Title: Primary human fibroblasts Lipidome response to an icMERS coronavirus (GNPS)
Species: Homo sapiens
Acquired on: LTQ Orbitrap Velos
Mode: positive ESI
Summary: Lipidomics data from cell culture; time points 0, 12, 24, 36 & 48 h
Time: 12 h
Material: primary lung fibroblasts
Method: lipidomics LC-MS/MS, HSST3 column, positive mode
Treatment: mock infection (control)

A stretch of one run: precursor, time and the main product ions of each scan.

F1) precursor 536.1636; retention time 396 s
m_z: [149.045, 167.055, 221.084, 223.063, 225.043, 239.095, 281.051, 299.062, 326.966, 341.018, 344.976, 359.029, 415.036]
i: [513, 158, 99, 100, 34, 64, 594, 1000, 43, 84, 218, 161, 472]

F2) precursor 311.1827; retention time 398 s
m_z: [123.117, 138.107, 139.171, 149.193, 153.119, 165.164, 175.145, 179.145, 183.237, 193.132, 195.157, 197.179, 209.151, 210.158, 211.165, 223.181, 227.000, 237.279, 247.235, 251.126, 253.165, 255.208, 265.217, 275.241, 279.179, 283.253, 293.189, 294.260]
i: [49, 38, 35, 30, 71, 39, 30, 49, 84, 79, 32, 59, 42, 34, 31, 68, 34, 77, 51, 289, 83, 45, 145, 126, 149, 60, 1000, 38]

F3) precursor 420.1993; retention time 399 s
m_z: [97.098, 113.119, 123.021, 144.183, 157.079, 171.078, 275.329, 276.238, 283.225, 290.250, 292.319, 302.219, 317.362, 318.346, 319.261, 320.304, 331.266, 332.350, 336.276, 344.256, 357.251, 360.262, 361.238, 362.248, 374.357, 375.383, 384.285, 385.258, 388.236, 389.254, 392.426, 401.287, 402.330, 403.293, 404.337, 411.698]
i: [61, 55, 95, 59, 89, 58, 48, 68, 62, 52, 168, 60, 81, 336, 104, 52, 57, 57, 139, 108, 57, 151, 126, 167, 171, 164, 81, 272, 239, 81, 237, 108, 720, 1000, 83, 160]

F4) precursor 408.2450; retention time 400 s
m_z: [260.152, 291.194, 292.202, 308.197, 318.183, 332.233, 336.192, 360.228, 361.236, 372.228, 390.237, 391.278, 408.249]
i: [347, 73, 509, 149, 17, 177, 24, 98, 521, 34, 19, 19, 1000]

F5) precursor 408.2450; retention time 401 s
m_z: [292.211, 308.201, 332.246, 360.227, 361.236, 390.293, 391.273]
i: [1000, 94, 238, 141, 52, 79, 56]

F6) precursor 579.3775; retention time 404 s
m_z: [123.018, 181.077, 195.134, 213.192, 215.112, 221.181, 239.230, 253.145, 255.208, 273.010, 277.200, 281.078, 295.171, 353.220, 421.273, 425.305, 431.240, 449.418, 483.382, 485.415, 491.345, 502.418, 503.369, 505.601, 517.363, 519.382, 521.274, 535.281, 543.599, 544.560, 547.423, 549.063, 560.719, 561.402, 562.322, 563.281]
i: [57, 60, 52, 42, 219, 49, 117, 47, 70, 167, 39, 65, 37, 484, 42, 37, 39, 85, 49, 126, 47, 113, 1000, 40, 54, 171, 850, 40, 83, 57, 747, 53, 76, 378, 125, 86]

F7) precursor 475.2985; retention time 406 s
m_z: [123.143, 140.165, 197.217, 211.190, 237.001, 269.224, 281.151, 285.102, 327.063, 345.236, 347.340, 355.029, 357.312, 361.432, 364.399, 369.357, 372.239, 383.397, 387.290, 388.332, 399.269, 401.356, 415.274, 416.296, 417.296, 421.364, 424.335, 429.328, 431.060, 433.416, 439.500, 440.374, 443.384, 457.420, 458.275, 466.676]
i: [129, 95, 102, 113, 113, 99, 96, 223, 143, 119, 101, 110, 125, 100, 108, 204, 133, 117, 366, 623, 263, 199, 332, 285, 480, 95, 119, 124, 228, 134, 221, 99, 570, 1000, 900, 182]

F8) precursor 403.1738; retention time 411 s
m_z: [121.061, 123.114, 137.154, 169.051, 181.161, 211.137, 261.125, 263.227, 265.168, 266.144, 267.123, 271.158, 283.212, 288.217, 291.244, 298.243, 325.267, 326.285, 327.278, 328.219, 329.206, 339.290, 340.341, 343.276, 344.299, 345.265, 347.185, 357.163, 358.352, 359.268, 367.262, 368.256, 371.203, 373.344, 385.251, 386.188]
i: [84, 34, 33, 43, 41, 59, 48, 34, 93, 40, 147, 49, 208, 36, 34, 38, 40, 37, 94, 46, 207, 39, 45, 130, 54, 155, 111, 38, 60, 70, 77, 57, 234, 51, 1000, 556]

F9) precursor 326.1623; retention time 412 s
m_z: [111.151, 123.111, 154.138, 207.178, 221.100, 225.260, 228.247, 229.204, 238.188, 243.140, 250.207, 252.181, 263.160, 266.308, 268.259, 281.242, 282.316, 284.236, 294.249, 296.304, 297.687, 308.377, 309.342]
i: [31, 34, 32, 44, 34, 45, 74, 33, 33, 781, 42, 132, 43, 63, 96, 180, 52, 153, 168, 37, 86, 1000, 319]

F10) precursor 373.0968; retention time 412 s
m_z: [169.091, 187.086, 227.138, 288.202, 289.184, 313.231, 328.211, 354.281, 355.259, 356.193, 357.113]
i: [41, 400, 151, 174, 94, 33, 176, 53, 104, 310, 1000]

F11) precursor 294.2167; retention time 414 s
m_z: [121.124, 123.141, 148.112, 154.195, 164.098, 176.147, 180.214, 182.138, 206.180, 216.213, 220.172, 230.259, 234.252, 238.206, 248.197, 250.117, 252.276, 258.262, 262.181, 266.163, 276.207, 277.310, 290.172]
i: [46, 40, 35, 37, 342, 152, 48, 142, 73, 39, 78, 52, 198, 256, 78, 38, 76, 160, 135, 73, 1000, 234, 35]

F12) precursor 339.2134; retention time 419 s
m_z: [263.154, 279.150, 293.222, 303.226, 307.125, 309.182, 321.223]
i: [1000, 40, 51, 42, 57, 110, 250]

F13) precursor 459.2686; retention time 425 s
m_z: [195.208, 221.252, 227.205, 233.279, 253.237, 261.298, 269.257, 275.282, 277.258, 285.291, 309.324, 313.245, 319.312, 321.236, 327.357, 329.307, 339.373, 347.335, 355.274, 363.384, 365.330, 371.439, 372.355, 383.314, 385.303, 387.438, 396.273, 399.312, 401.342, 403.296, 413.414, 423.425, 424.454, 427.309, 441.324, 442.395]
i: [94, 100, 167, 180, 123, 106, 142, 107, 516, 170, 257, 144, 143, 515, 176, 527, 118, 127, 121, 98, 145, 254, 96, 135, 152, 115, 115, 414, 222, 256, 97, 339, 158, 1000, 933, 514]

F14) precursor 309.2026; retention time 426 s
m_z: [151.097, 163.075, 169.044, 179.189, 183.036, 195.207, 197.129, 207.249, 209.085, 221.145, 223.209, 233.202, 235.139, 237.149, 239.111, 249.226, 251.179, 253.198, 255.228, 259.058, 263.250, 265.179, 273.180, 276.306, 277.183, 291.182, 292.025, 294.186]
i: [42, 32, 30, 69, 47, 35, 34, 69, 30, 75, 42, 57, 53, 53, 171, 93, 124, 66, 33, 34, 147, 31, 159, 49, 365, 1000, 78, 31]

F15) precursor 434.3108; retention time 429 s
m_z: [121.101, 123.047, 143.107, 165.107, 268.229, 283.246, 292.223, 304.291, 321.033, 322.013, 322.975, 324.056, 324.922, 332.305, 333.249, 346.276, 350.292, 371.291, 372.164, 374.255, 376.327, 377.204, 388.265, 389.208, 390.895, 392.395, 399.399, 402.134, 406.391, 416.305, 417.328]
i: [49, 43, 31, 37, 36, 73, 212, 45, 63, 32, 77, 52, 35, 40, 39, 51, 137, 91, 46, 66, 828, 33, 191, 1000, 36, 512, 33, 35, 51, 306, 156]

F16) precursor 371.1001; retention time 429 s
m_z: [105.070, 106.073, 149.045, 239.162, 266.999, 268.979, 281.052, 285.010, 297.204, 299.062, 326.163, 355.070]
i: [65, 31, 31, 39, 125, 35, 36, 1000, 40, 62, 36, 603]

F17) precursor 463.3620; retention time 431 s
m_z: [260.057, 324.249, 334.846, 352.170, 376.270, 377.349, 378.246, 388.316, 406.289, 445.476, 446.386, 447.298, 455.501]
i: [49, 33, 183, 33, 916, 1000, 61, 301, 38, 36, 154, 94, 50]

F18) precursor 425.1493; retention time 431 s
m_z: [197.032, 216.250, 237.157, 239.147, 253.138, 267.201, 271.209, 277.144, 278.169, 279.214, 289.140, 293.217, 295.223, 305.148, 307.158, 309.152, 322.273, 323.212, 324.271, 337.398, 351.146, 352.398, 355.324, 361.294, 365.290, 367.292, 378.276, 379.283, 380.370, 381.300, 389.278, 393.216, 395.246, 406.363, 407.339, 408.404]
i: [58, 51, 51, 91, 89, 64, 98, 148, 58, 69, 619, 63, 117, 65, 52, 104, 79, 268, 211, 141, 212, 63, 74, 64, 315, 135, 136, 368, 97, 77, 194, 159, 92, 257, 1000, 278]

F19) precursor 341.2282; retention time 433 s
m_z: [123.161, 239.193, 240.094, 253.239, 267.154, 277.268, 281.237, 295.228, 305.222, 309.224, 323.230, 324.201]
i: [31, 64, 80, 69, 33, 104, 44, 71, 146, 1000, 398, 48]

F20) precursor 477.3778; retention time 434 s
m_z: [102.140, 376.309, 377.317, 390.363, 419.360, 445.386, 459.312, 460.342]
i: [1000, 275, 35, 40, 40, 45, 106, 85]

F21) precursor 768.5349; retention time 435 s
m_z: [280.338, 305.267, 373.389, 392.313, 393.417, 438.237, 441.494, 460.533, 467.290, 471.486, 496.347, 519.316, 550.564, 577.606, 608.354, 625.400, 627.639, 643.327, 649.522, 663.512, 679.427, 683.465, 692.356, 704.354, 708.427, 709.497, 710.530, 733.633, 737.683, 738.847, 741.587, 750.508, 751.537, 752.202, 756.963, 760.065]
i: [385, 268, 167, 181, 498, 199, 175, 178, 196, 202, 186, 301, 213, 250, 255, 353, 550, 213, 464, 316, 236, 533, 198, 203, 253, 228, 249, 1000, 234, 263, 288, 504, 760, 220, 384, 331]

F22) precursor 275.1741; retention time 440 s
m_z: [137.136, 149.134, 153.071, 161.139, 175.117, 177.132, 187.202, 189.111, 191.191, 201.133, 203.140, 211.137, 215.069, 217.091, 218.031, 219.095, 229.190, 231.179, 233.224, 239.179, 243.151, 247.152, 257.147, 258.195]
i: [32, 126, 67, 39, 35, 36, 30, 60, 31, 32, 31, 31, 185, 172, 126, 1000, 187, 64, 187, 73, 80, 279, 801, 128]

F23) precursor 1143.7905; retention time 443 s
m_z: [291.866, 305.033, 321.260, 338.146, 346.672, 396.459, 401.412, 417.274, 462.708, 465.360, 516.252, 626.338, 630.550, 740.561, 797.852, 806.880, 816.835, 827.676, 858.579, 862.035, 928.664, 937.593, 941.692, 972.964, 1015.897, 1044.367, 1052.260, 1056.759, 1057.752, 1069.889, 1083.906, 1096.458, 1104.362, 1116.268, 1117.782, 1126.568]
i: [217, 342, 194, 233, 310, 244, 413, 209, 471, 271, 205, 813, 250, 264, 222, 251, 328, 472, 211, 425, 291, 241, 892, 309, 476, 576, 234, 734, 218, 1000, 974, 380, 211, 273, 252, 972]

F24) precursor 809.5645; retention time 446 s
m_z: [261.165, 267.237, 281.076, 349.179, 376.300, 391.133, 399.267, 403.367, 416.300, 421.320, 432.422, 434.319, 483.345, 512.319, 533.582, 619.613, 623.584, 624.743, 635.600, 661.550, 679.594, 707.500, 721.563, 722.381, 733.656, 738.549, 750.551, 752.760, 765.541, 774.565, 775.545, 776.786, 777.886, 779.127, 791.493, 792.594]
i: [117, 146, 134, 196, 279, 120, 113, 130, 265, 132, 260, 453, 116, 130, 135, 134, 130, 567, 149, 141, 296, 154, 219, 170, 193, 128, 120, 118, 121, 258, 248, 311, 599, 277, 1000, 286]

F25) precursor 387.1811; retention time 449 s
m_z: [97.016, 105.039, 118.996, 127.007, 137.041, 145.006, 233.060, 245.045, 263.069, 265.082, 281.082, 369.155]
i: [37, 1000, 84, 179, 35, 62, 74, 63, 251, 163, 671, 57]

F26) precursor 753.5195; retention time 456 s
m_z: [98.012, 106.896, 115.128, 126.058, 167.805, 282.101, 292.889, 312.188, 329.902, 335.341, 357.357, 376.259, 376.930, 377.263, 378.266, 453.956, 555.572, 648.331, 747.752]
i: [38, 52, 40, 36, 40, 39, 41, 45, 37, 38, 47, 718, 38, 1000, 607, 53, 44, 44, 53]

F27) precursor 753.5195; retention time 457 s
m_z: [376.297, 377.297, 378.311]
i: [576, 1000, 589]

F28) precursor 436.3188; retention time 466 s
m_z: [376.282, 377.309, 378.243, 418.385, 419.257]
i: [283, 1000, 101, 47, 94]

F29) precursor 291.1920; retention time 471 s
m_z: [123.076, 125.087, 141.119, 149.018, 163.206, 169.079, 175.140, 179.147, 189.100, 191.119, 205.237, 207.120, 209.139, 215.196, 217.213, 218.119, 219.155, 221.115, 227.232, 228.229, 231.182, 233.209, 235.245, 245.185, 247.154, 249.181, 255.209, 259.118, 263.183, 272.151, 273.196, 274.179, 275.131]
i: [32, 38, 34, 122, 76, 76, 41, 38, 74, 36, 35, 57, 580, 38, 38, 55, 40, 47, 65, 32, 116, 97, 75, 119, 56, 89, 133, 39, 65, 32, 1000, 386, 42]

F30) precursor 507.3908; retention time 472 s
m_z: [130.174, 132.095, 376.356, 377.336, 395.352, 402.322, 420.426, 447.327, 449.251, 471.505, 475.267, 489.267, 490.301]
i: [64, 1000, 264, 58, 35, 75, 52, 113, 33, 40, 61, 235, 39]

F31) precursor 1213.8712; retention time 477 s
m_z: [252.314, 453.339, 527.525, 564.514, 596.738, 626.248, 656.623, 694.541, 731.582, 749.023, 750.354, 789.022, 826.698, 884.282, 885.546, 898.386, 899.600, 918.024, 925.633, 995.862, 1037.109, 1043.132, 1054.419, 1060.832, 1101.013, 1106.228, 1108.430, 1126.767, 1129.690, 1133.494, 1138.769, 1146.317, 1154.064, 1204.071, 1205.840, 1208.086]
i: [351, 277, 271, 414, 247, 256, 369, 427, 280, 284, 307, 345, 1000, 286, 617, 425, 382, 262, 941, 670, 245, 842, 350, 451, 600, 239, 554, 736, 489, 382, 953, 353, 566, 292, 302, 359]

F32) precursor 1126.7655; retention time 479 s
m_z: [294.283, 392.862, 463.389, 552.422, 558.460, 563.640, 571.672, 623.355, 660.543, 706.723, 711.614, 725.548, 756.129, 765.222, 781.870, 805.655, 822.650, 829.223, 842.492, 862.825, 866.908, 891.283, 930.463, 939.750, 960.744, 977.221, 985.984, 1007.764, 1021.800, 1029.973, 1041.651, 1067.552, 1075.554, 1090.812, 1109.965, 1117.657]
i: [148, 126, 106, 182, 224, 131, 118, 115, 126, 107, 110, 152, 126, 106, 211, 317, 325, 249, 126, 236, 155, 259, 145, 195, 146, 113, 146, 167, 117, 524, 168, 394, 655, 307, 1000, 229]

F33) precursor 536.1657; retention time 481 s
m_z: [149.045, 167.056, 221.084, 223.064, 225.043, 239.095, 281.051, 299.062, 326.966, 341.018, 344.977, 359.029, 415.036]
i: [643, 209, 104, 75, 101, 68, 575, 1000, 74, 68, 362, 122, 111]

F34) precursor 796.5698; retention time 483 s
m_z: [266.247, 339.188, 343.414, 370.359, 383.349, 399.378, 421.493, 458.284, 502.502, 511.345, 524.350, 540.195, 543.573, 551.457, 558.362, 561.525, 589.802, 605.808, 663.571, 682.450, 689.545, 698.844, 719.298, 736.498, 737.550, 742.330, 750.445, 760.495, 761.965, 764.768, 765.426, 766.626, 777.597, 778.555, 779.623, 781.035]
i: [94, 94, 105, 127, 191, 134, 131, 91, 138, 112, 90, 92, 104, 128, 132, 99, 99, 132, 94, 145, 92, 178, 209, 108, 99, 115, 127, 94, 337, 229, 205, 111, 106, 1000, 197, 113]

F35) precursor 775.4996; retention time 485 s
m_z: [398.242, 399.245, 400.248]
i: [560, 1000, 570]

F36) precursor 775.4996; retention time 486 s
m_z: [398.326, 399.327, 400.300]
i: [556, 1000, 604]

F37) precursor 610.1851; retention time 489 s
m_z: [149.045, 167.055, 221.084, 225.043, 239.095, 266.999, 281.051, 285.010, 299.062, 344.976, 355.070, 400.985, 415.037, 418.995]
i: [248, 87, 348, 43, 223, 53, 168, 511, 307, 92, 1000, 142, 94, 116]

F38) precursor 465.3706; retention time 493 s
m_z: [90.119, 111.927, 112.148, 121.931, 331.341, 345.216, 376.257, 378.267, 399.403]
i: [645, 241, 299, 311, 321, 287, 1000, 724, 327]

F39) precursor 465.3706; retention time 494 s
m_z: [319.275, 365.190, 376.320, 377.285, 378.257, 379.117, 403.279, 405.223, 419.407, 421.187, 429.435, 433.289, 447.261, 448.250]
i: [34, 54, 529, 867, 1000, 33, 42, 123, 43, 90, 42, 57, 343, 69]

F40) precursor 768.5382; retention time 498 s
m_z: [143.052, 162.971, 169.179, 220.278, 239.863, 272.996, 311.799, 331.149, 337.237, 342.291, 347.046, 356.440, 357.250, 385.179, 393.329, 431.285, 463.157, 539.198, 606.446, 611.270, 616.957, 624.001, 627.830, 648.142, 666.217, 677.058, 679.465, 682.168, 688.168, 708.295, 733.671, 738.109, 751.643]
i: [72, 63, 120, 78, 50, 117, 43, 95, 340, 75, 99, 82, 57, 131, 1000, 70, 89, 78, 129, 102, 99, 67, 199, 100, 170, 78, 267, 58, 120, 311, 198, 56, 337]
